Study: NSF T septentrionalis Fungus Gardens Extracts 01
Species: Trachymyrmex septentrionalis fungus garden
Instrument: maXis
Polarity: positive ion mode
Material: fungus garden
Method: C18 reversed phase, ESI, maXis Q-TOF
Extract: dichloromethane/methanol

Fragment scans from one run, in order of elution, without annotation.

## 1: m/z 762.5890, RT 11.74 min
184.095,7 / 288.121,9 / 362.196,6
464.268,6 / 494.355,9 / 605.469,6
606.470,13 / 650.462,36 / 651.197,6
651.474,12 / 652.473,7 / 706.503,8
720.964,6 / 762.585,100

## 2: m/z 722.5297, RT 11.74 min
225.052,8 / 307.108,11 / 327.082,8
453.216,58 / 454.233,11 / 579.359,41
580.362,53 / 593.376,22 / 594.380,23
666.524,10 / 705.499,100 / 706.506,53
719.519,23 / 720.547,17

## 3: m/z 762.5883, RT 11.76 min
261.136,7 / 290.144,9 / 400.260,11
451.314,11 / 453.225,13 / 579.353,9
604.462,14 / 606.466,25 / 607.466,15
613.469,8 / 650.464,42 / 705.462,7
705.499,20 / 762.589,100

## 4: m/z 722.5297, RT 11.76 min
271.106,25 / 292.135,18 / 420.323,17
453.217,50 / 454.218,31 / 515.450,19
579.352,75 / 593.373,27 / 606.309,22
685.438,24 / 701.518,18 / 705.505,100
706.504,48 / 707.497,23

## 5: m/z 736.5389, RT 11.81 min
173.128,8 / 327.093,11 / 438.793,8
439.192,10 / 491.266,9 / 495.264,11
579.354,20 / 593.374,41 / 594.374,12
627.598,10 / 719.514,100 / 720.521,55
721.521,15 / 734.478,8

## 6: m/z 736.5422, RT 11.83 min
177.066,12 / 251.175,13 / 259.254,13
269.843,12 / 302.156,13 / 453.217,19
579.358,38 / 585.473,12 / 593.370,53
594.374,52 / 656.419,11 / 677.487,13
719.512,100 / 720.515,96

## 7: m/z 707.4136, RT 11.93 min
343.018,8 / 377.312,12 / 384.335,8
399.246,9 / 449.204,16 / 482.332,8
554.364,10 / 580.380,20 / 591.498,100
592.495,27 / 594.483,8 / 699.506,10
704.578,12 / 705.430,13

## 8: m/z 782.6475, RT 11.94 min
163.145,16 / 271.127,14 / 283.052,16
301.056,14 / 307.263,35 / 309.276,100
310.279,27 / 453.234,11 / 576.341,15
585.416,11 / 719.528,13 / 741.497,17
743.529,11 / 779.519,11

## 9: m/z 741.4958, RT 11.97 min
321.119,2 / 365.207,2 / 391.276,2
409.222,2 / 459.306,3 / 580.361,3
590.478,2 / 594.379,4 / 602.515,2
719.830,2 / 720.527,3 / 739.396,2
739.578,2 / 741.497,100

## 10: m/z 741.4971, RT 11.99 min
257.230,2 / 262.189,2 / 299.284,2
395.012,3 / 491.747,3 / 550.489,3
577.504,2 / 580.357,3 / 595.377,4
721.516,9 / 739.467,2 / 739.583,2
739.640,3 / 741.496,100

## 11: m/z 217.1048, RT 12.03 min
183.099,17 / 190.089,14 / 215.087,14
217.105,100

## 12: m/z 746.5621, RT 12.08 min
195.003,100 / 521.307,13 / 551.504,39
552.513,12 / 573.479,14 / 574.490,11
633.437,24 / 634.439,17 / 635.432,11
742.510,17 / 743.500,16 / 743.581,26
744.575,27 / 746.561,90

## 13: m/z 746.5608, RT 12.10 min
195.003,100 / 521.305,9 / 551.499,58
552.504,17 / 573.491,17 / 603.539,24
633.428,26 / 634.437,14 / 742.489,12
743.509,23 / 743.576,20 / 744.502,8
744.566,9 / 746.561,94

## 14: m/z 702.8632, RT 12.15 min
226.953,100 / 260.887,8 / 294.290,9
308.918,9 / 362.924,13 / 420.882,15
463.251,10 / 519.065,11 / 522.831,8
558.677,8 / 563.498,41 / 564.507,18
603.540,11 / 699.456,9

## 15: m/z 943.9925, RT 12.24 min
248.897,10 / 530.998,10 / 571.836,14
590.123,14 / 653.002,13 / 666.945,12
676.030,11 / 696.143,10 / 714.543,16
716.598,10 / 719.915,17 / 738.256,17
935.043,11 / 943.991,100

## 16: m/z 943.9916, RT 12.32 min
230.887,11 / 266.916,10 / 398.898,9
453.760,9 / 695.766,10 / 717.256,10
754.702,10 / 757.992,13 / 769.927,10
810.735,9 / 814.083,10 / 828.618,9
925.630,10 / 943.997,100

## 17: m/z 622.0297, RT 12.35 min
202.110,12 / 254.145,10 / 264.925,10
266.895,12 / 269.943,15 / 364.124,11
436.764,10 / 468.186,14 / 477.996,19
540.015,11 / 548.697,11 / 550.821,12
553.673,12 / 622.029,100

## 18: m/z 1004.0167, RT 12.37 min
235.899,13 / 254.931,13 / 280.930,14
313.042,12 / 355.193,15 / 395.821,11
649.656,18 / 781.499,17 / 894.486,11
918.359,14 / 943.993,100 / 944.999,23
986.938,13 / 1001.927,14

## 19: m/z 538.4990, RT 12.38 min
307.018,63 / 317.030,65 / 334.871,68
380.771,68 / 393.262,63 / 394.872,64
397.730,100 / 415.494,79 / 417.746,83
427.380,95 / 432.805,71 / 435.261,80
439.232,89 / 513.853,64

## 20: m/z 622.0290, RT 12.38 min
317.788,9 / 396.237,10 / 416.967,10
421.262,8 / 449.692,10 / 468.733,11
477.989,16 / 481.214,10 / 492.674,10
523.691,13 / 540.007,29 / 600.647,11
607.297,9 / 622.027,100

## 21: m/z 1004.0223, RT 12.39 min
281.939,8 / 284.904,12 / 290.923,15
346.924,8 / 367.124,13 / 724.509,9
794.671,9 / 852.899,15 / 862.609,13
928.123,8 / 943.995,100 / 945.003,20
961.015,10 / 971.366,13

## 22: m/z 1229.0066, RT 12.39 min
228.897,22 / 264.878,16 / 315.939,13
324.908,12 / 328.910,14 / 363.802,10
371.355,15 / 372.904,11 / 453.705,11
469.196,9 / 636.725,9 / 922.000,8
1013.630,9 / 1229.010,100

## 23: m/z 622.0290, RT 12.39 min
287.056,8 / 425.105,9 / 449.218,10
477.692,14 / 477.992,15 / 486.136,10
498.720,9 / 508.758,9 / 540.005,27
545.587,10 / 547.375,10 / 551.715,8
581.577,9 / 622.036,100

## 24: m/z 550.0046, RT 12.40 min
307.800,82 / 335.308,66 / 340.882,64
354.827,66 / 377.739,63 / 380.766,74
386.246,81 / 388.950,68 / 389.864,82
410.209,100 / 421.207,85 / 435.331,65
463.768,64 / 545.961,75

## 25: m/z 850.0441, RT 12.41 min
210.967,14 / 246.868,13 / 281.926,15
314.952,16 / 536.805,15 / 559.830,13
578.371,13 / 632.661,18 / 706.922,18
807.922,12 / 808.000,100 / 808.995,15
810.010,16 / 830.947,22

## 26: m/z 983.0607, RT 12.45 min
225.962,11 / 484.763,11 / 509.946,14
663.527,10 / 671.177,10 / 743.944,14
749.641,14 / 785.333,10 / 789.118,14
822.853,10 / 922.014,100 / 923.026,26
924.016,14 / 943.968,12

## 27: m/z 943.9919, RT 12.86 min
245.974,9 / 386.477,10 / 515.735,6
547.854,7 / 632.809,7 / 687.041,10
701.715,7 / 716.907,10 / 734.480,9
763.157,6 / 764.783,6 / 789.923,6
823.794,7 / 943.997,100

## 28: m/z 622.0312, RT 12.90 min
248.896,8 / 344.901,10 / 416.371,7
417.967,9 / 475.997,8 / 477.996,9
485.823,7 / 494.668,7 / 512.888,7
514.579,8 / 539.998,15 / 558.024,8
566.793,6 / 622.034,100

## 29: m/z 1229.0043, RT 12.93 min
297.208,77 / 305.244,42 / 433.412,54
826.233,46 / 834.988,42 / 899.489,90
912.953,71 / 922.001,38 / 937.563,47
956.091,100 / 985.989,71 / 991.554,37
1061.771,62 / 1080.590,36

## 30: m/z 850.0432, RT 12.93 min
323.991,10 / 482.786,11 / 526.709,16
575.863,10 / 576.911,9 / 608.798,7
639.817,12 / 646.836,12 / 674.802,5
676.942,8 / 677.695,10 / 695.965,7
807.998,100 / 808.999,27

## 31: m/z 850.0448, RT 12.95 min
233.135,11 / 248.941,7 / 383.292,10
460.799,8 / 522.921,8 / 532.955,11
637.654,10 / 698.738,8 / 715.530,7
730.731,9 / 749.225,14 / 807.997,100
808.081,10 / 809.013,23

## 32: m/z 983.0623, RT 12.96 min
262.874,13 / 279.230,16 / 341.019,32
447.095,17 / 526.447,21 / 674.609,11
698.870,12 / 734.704,12 / 744.003,11
831.208,18 / 850.905,18 / 922.005,100
922.347,20 / 923.006,46

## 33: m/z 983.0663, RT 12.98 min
175.036,17 / 234.867,8 / 658.968,8
692.097,10 / 727.873,5 / 762.780,15
771.081,8 / 772.956,6 / 799.856,9
800.217,7 / 870.410,8 / 922.013,100
923.037,39 / 943.980,7

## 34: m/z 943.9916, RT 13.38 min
486.927,9 / 539.006,7 / 592.877,9
670.266,8 / 690.838,7 / 701.769,6
704.720,6 / 715.628,7 / 737.332,11
802.605,7 / 805.082,6 / 830.756,10
845.974,10 / 943.994,100

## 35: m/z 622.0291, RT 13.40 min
305.928,6 / 352.970,8 / 363.439,8
372.882,6 / 383.936,10 / 392.861,10
457.972,6 / 465.900,7 / 477.994,6
478.979,7 / 514.094,6 / 539.996,15
559.796,6 / 622.028,100

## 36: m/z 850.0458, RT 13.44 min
489.432,8 / 504.826,10 / 526.740,10
539.999,8 / 558.764,6 / 581.894,11
584.775,10 / 590.274,10 / 648.738,8
659.817,13 / 662.732,11 / 807.996,100
809.000,17 / 809.056,7

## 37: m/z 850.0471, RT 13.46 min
292.951,12 / 299.181,9 / 330.877,9
359.955,21 / 416.892,12 / 551.996,14
564.713,9 / 579.062,10 / 607.429,12
620.895,9 / 670.354,12 / 676.357,11
808.004,100 / 809.001,18

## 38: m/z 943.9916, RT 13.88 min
279.157,9 / 387.448,9 / 403.883,12
468.766,6 / 475.864,7 / 584.846,6
609.323,9 / 664.680,5 / 695.745,6
718.775,7 / 851.058,8 / 855.612,6
889.008,8 / 944.005,100

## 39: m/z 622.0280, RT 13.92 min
207.027,11 / 323.145,10 / 362.781,10
368.867,12 / 371.375,16 / 428.799,13
430.953,14 / 438.840,10 / 459.018,13
477.989,26 / 488.892,10 / 505.103,14
518.007,12 / 622.026,100

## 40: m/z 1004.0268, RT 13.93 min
434.360,9 / 524.827,14 / 544.843,17
654.822,13 / 676.757,12 / 774.651,11
774.755,10 / 799.746,18 / 842.669,13
889.723,10 / 900.562,12 / 922.002,13
944.011,100 / 944.985,31

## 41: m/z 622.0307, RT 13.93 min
229.924,12 / 246.921,13 / 292.040,9
322.205,10 / 336.941,10 / 337.109,9
398.441,15 / 409.167,8 / 411.893,8
416.949,8 / 454.898,16 / 483.189,10
541.017,11 / 622.021,100
